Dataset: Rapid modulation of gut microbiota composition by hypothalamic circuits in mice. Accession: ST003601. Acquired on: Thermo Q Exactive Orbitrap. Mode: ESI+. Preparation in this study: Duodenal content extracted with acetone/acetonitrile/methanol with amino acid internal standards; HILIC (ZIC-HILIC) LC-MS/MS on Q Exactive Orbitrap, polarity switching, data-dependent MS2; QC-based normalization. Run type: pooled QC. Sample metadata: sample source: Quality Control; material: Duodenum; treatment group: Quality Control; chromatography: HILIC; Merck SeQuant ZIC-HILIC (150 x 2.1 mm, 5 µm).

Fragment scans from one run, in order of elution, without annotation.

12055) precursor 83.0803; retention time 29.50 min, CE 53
74.0964[100%];74.2920[89%]

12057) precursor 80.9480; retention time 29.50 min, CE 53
54.0343[100%];53.9979[47%]

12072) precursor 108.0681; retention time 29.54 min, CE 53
62.9999[100%];92.0046[73%];82.8702[38%];89.9787[37%];50.9231[32%]

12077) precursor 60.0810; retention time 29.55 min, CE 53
60.0811[100%];55.9451[1%]

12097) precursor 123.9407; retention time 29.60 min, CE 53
77.0913[100%];59.0680[30%];70.0970[18%]

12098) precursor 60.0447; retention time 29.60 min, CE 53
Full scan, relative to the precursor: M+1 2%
54.2603[100%];54.9665[96%]

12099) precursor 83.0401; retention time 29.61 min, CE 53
64.2307[100%];71.5099[98%];61.0875[80%];54.2314[73%]

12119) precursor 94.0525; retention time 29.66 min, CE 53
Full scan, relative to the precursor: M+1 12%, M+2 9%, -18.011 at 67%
52.0185[100%];94.0530[80%];53.0264[60%]

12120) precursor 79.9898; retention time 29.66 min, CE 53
53.0221[100%]

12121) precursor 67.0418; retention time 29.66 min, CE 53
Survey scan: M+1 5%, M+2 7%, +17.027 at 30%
51.7059[100%];53.9944[98%];51.9314[87%]

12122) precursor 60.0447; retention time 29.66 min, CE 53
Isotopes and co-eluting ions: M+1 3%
53.6352[100%]

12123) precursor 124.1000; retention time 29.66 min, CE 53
77.0915[100%];59.0680[41%];50.9863[27%]

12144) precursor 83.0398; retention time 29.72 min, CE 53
78.3899[100%];78.7378[97%];65.4207[94%];74.1276[87%];68.1372[83%];51.1949[80%]

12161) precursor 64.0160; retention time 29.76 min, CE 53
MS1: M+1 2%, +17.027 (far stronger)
64.0184[100%];50.9013[29%];61.8787[28%]

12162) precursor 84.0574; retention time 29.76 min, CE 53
56.0500[100%];72.0449[73%];53.0028[57%]

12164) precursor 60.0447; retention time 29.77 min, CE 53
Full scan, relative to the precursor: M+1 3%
60.0447[100%];53.9990[5%]

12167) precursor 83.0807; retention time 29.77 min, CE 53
72.8818[100%];57.8219[86%];64.0518[84%];50.7818[80%]

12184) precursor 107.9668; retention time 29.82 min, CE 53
63.0000[100%];67.0416[44%];81.9445[33%]

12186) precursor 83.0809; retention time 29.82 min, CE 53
74.0967[100%];63.6030[40%];70.2458[36%];77.6076[36%]

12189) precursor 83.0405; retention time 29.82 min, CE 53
74.0965[100%];74.0603[28%];77.2699[25%];60.1896[23%]

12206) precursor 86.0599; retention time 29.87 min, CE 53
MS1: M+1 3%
86.0602[100%];58.0654[30%]

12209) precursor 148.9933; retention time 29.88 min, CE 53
113.1754[100%];58.7441[88%];116.8195[84%];122.6293[82%];54.4582[75%];70.2805[74%]

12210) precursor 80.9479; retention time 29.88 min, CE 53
54.0342[100%];53.9979[50%]

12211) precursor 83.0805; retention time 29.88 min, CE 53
61.1087[100%]

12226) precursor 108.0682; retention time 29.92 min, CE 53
92.0030[100%];62.9997[56%]

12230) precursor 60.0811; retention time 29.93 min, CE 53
60.0811[100%];60.0447[12%]

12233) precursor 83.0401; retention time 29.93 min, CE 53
65.4915[100%]

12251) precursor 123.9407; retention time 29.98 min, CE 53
77.0913[100%];92.0038[43%];59.0680[36%];76.8822[23%]

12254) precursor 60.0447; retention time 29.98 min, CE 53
51.1935[100%]

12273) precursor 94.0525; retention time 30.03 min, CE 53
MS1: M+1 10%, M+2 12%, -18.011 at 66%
52.0185[100%];62.6551[59%];79.4307[56%];62.2175[56%];75.9270[56%]

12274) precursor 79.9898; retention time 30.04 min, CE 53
73.7219[100%];69.5091[84%]

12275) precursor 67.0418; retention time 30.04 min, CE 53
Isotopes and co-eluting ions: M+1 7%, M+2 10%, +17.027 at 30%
60.0752[100%];56.3262[96%]

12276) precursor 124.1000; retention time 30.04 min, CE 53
77.0913[100%];102.1084[27%];64.9105[27%];70.0258[23%]

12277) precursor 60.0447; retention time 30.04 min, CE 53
53.1256[100%]

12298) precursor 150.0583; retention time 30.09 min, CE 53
56.0498[100%];61.0110[88%];125.8781[44%]

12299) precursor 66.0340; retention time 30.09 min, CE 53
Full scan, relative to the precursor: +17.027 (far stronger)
66.0341[100%];52.6171[4%];58.0515[4%]

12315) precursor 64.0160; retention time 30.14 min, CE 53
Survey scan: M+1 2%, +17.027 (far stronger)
64.0184[100%];50.7890[76%]

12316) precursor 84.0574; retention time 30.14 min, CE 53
56.0498[100%];59.5737[70%];68.8367[69%];57.1246[67%]

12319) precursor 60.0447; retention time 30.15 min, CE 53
60.0811[100%];60.0448[12%]

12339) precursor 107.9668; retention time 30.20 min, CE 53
62.9998[100%];51.9844[34%]

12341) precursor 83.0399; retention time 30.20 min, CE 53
74.0964[100%];74.0601[39%];57.0637[31%]

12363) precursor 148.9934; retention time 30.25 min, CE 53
107.9664[100%];53.7362[81%]

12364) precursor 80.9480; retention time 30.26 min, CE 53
54.0343[100%];53.9979[48%]

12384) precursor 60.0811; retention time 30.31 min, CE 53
60.0811[100%];51.0232[1%]

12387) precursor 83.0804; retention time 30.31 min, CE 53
54.3078[100%];60.6474[100%];62.3547[93%];54.5922[92%]

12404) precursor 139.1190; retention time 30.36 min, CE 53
92.1103[100%];121.0395[71%];93.0447[56%];98.0601[47%];106.8592[34%];52.9074[31%]

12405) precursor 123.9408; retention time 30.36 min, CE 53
77.0912[100%];60.0729[27%];120.9294[26%];61.9460[24%];59.0679[23%];63.8941[23%]

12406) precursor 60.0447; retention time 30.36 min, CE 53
51.7385[100%]

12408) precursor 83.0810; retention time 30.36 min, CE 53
80.7735[100%]

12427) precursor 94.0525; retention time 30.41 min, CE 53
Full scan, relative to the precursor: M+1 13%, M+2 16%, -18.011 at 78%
94.0529[100%];52.0187[69%];61.8748[55%]

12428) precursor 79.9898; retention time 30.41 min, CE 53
62.2328[100%];77.8682[84%];76.3479[84%];62.1625[80%];51.5055[79%];76.8099[78%];59.3909[78%];78.2600[77%];50.0183[75%];50.3030[71%]

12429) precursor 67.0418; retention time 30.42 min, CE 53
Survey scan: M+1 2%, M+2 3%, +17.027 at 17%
55.3259[100%]

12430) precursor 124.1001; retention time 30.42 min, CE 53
77.0913[100%];92.0046[71%];94.9168[29%];59.0680[25%];82.9616[25%];65.0567[23%]

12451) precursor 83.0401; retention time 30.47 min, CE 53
71.3307[100%];61.1658[92%]

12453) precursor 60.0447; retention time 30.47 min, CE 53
58.4049[100%];57.4512[82%]

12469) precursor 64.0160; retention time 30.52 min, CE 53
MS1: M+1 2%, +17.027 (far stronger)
64.0184[100%];56.5146[44%]

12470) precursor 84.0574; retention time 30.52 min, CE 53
56.0498[100%];74.0966[37%]

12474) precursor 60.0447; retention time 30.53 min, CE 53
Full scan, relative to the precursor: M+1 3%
60.0811[100%];60.0447[14%]

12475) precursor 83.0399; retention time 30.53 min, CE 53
77.0007[100%];68.0466[84%];77.0725[82%];53.9580[74%]

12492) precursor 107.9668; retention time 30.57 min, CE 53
62.9998[100%];85.7680[37%];95.5764[32%];62.8183[31%];73.7241[28%];91.6417[28%]

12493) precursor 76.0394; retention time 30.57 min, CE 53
58.0655[100%];69.1627[48%];54.0476[42%];53.7402[36%]

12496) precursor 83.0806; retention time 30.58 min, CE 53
74.0966[100%];72.1973[46%];75.2059[44%]

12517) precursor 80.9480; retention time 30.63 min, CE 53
54.0342[100%];53.9978[44%]

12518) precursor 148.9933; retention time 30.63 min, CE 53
92.0014[100%];75.3949[84%];57.3473[81%];82.3989[81%];91.6209[79%];98.2855[79%];54.5684[69%]

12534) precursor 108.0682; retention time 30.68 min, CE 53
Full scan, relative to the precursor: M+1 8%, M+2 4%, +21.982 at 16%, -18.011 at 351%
92.0024[100%];62.9999[56%]

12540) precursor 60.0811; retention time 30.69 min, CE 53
60.0811[100%];60.0447[10%]

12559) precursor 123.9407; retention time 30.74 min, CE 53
77.0913[100%];92.0043[30%];59.0678[27%]

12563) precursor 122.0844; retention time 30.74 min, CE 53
75.0757[100%];105.0702[41%];62.8972[12%]

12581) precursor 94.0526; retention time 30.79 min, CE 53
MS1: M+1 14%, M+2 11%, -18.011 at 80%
87.2185[100%];55.4951[82%];52.0185[80%];73.9241[77%];57.5534[73%];51.5151[65%];58.4942[59%]

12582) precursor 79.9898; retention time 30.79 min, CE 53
56.1402[100%]

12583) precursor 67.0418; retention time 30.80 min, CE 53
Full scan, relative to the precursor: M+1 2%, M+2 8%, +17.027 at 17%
64.8306[100%];62.3839[87%];61.5424[83%];56.8033[82%]

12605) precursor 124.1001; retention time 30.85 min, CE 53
77.0912[100%];83.0004[22%];77.0623[22%];79.0545[21%];111.1258[20%];72.0764[18%]

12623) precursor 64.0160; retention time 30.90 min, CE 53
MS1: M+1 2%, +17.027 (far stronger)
64.0183[100%];58.0691[41%];52.1715[34%]

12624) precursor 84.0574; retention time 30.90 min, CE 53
56.0498[100%];82.4333[60%];56.1850[46%];58.3192[45%];50.2556[44%]

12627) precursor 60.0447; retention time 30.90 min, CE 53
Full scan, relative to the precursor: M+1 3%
60.0811[100%];60.0447[11%]

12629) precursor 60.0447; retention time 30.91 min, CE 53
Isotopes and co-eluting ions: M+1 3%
57.1022[100%];54.3094[95%];50.1056[85%]

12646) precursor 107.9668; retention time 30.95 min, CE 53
65.3714[100%];76.9561[96%]

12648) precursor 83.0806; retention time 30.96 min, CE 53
74.0966[100%];70.1029[82%];65.1245[80%];67.3821[80%];57.8687[68%]

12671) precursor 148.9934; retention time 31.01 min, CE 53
61.6537[100%];102.2524[100%];108.0597[96%];110.2269[96%];66.5332[91%];67.5682[80%];54.5101[80%];62.4501[78%];54.3013[73%]

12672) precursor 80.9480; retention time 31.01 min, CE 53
54.0342[100%];53.9979[45%]

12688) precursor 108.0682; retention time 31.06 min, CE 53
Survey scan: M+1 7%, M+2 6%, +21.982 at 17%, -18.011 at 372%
92.0013[100%];62.9997[57%]

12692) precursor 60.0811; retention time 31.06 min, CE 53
60.0811[100%];60.0447[11%]

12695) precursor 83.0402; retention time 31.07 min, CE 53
76.0590[100%]

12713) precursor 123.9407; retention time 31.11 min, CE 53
77.0912[100%];59.0680[44%];92.0015[40%];98.8631[33%];50.9532[22%]

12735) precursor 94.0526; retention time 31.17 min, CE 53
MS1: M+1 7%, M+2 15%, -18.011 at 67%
52.0187[100%];77.2784[82%];64.2935[74%];53.8124[69%]

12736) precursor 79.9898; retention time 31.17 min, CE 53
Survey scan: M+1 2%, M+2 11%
67.3800[100%]

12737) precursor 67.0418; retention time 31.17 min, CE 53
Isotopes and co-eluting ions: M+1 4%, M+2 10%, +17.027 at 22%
67.0292[100%];66.0341[82%]

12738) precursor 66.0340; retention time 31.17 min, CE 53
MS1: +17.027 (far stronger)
66.0341[100%]

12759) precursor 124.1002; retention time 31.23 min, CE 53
77.0915[100%];92.0034[27%];81.0536[24%]

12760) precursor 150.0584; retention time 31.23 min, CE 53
61.0109[100%];56.0497[99%];146.1787[62%]

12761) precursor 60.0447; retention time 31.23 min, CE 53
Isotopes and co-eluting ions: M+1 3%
53.1507[100%];54.5543[86%]

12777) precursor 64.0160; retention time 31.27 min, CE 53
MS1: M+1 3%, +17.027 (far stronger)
64.0184[100%];57.6002[47%];52.7329[47%]

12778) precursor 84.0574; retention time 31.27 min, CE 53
56.0498[100%];72.9806[41%]

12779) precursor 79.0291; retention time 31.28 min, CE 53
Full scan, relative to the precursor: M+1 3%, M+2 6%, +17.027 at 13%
52.0186[100%];79.0293[9%]

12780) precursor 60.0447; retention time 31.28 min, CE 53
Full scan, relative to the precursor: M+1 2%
60.0811[100%];60.0447[11%]

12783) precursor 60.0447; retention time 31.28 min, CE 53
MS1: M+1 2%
59.0648[100%]

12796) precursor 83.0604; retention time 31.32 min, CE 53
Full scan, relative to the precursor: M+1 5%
83.0603[100%];60.5199[44%]

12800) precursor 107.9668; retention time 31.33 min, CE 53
62.9997[100%];82.0975[65%];56.9301[61%];92.0014[61%];72.0810[60%]

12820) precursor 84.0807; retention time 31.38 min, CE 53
84.0809[100%];56.0497[40%]

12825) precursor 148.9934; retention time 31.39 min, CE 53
77.8810[100%];85.0638[100%]
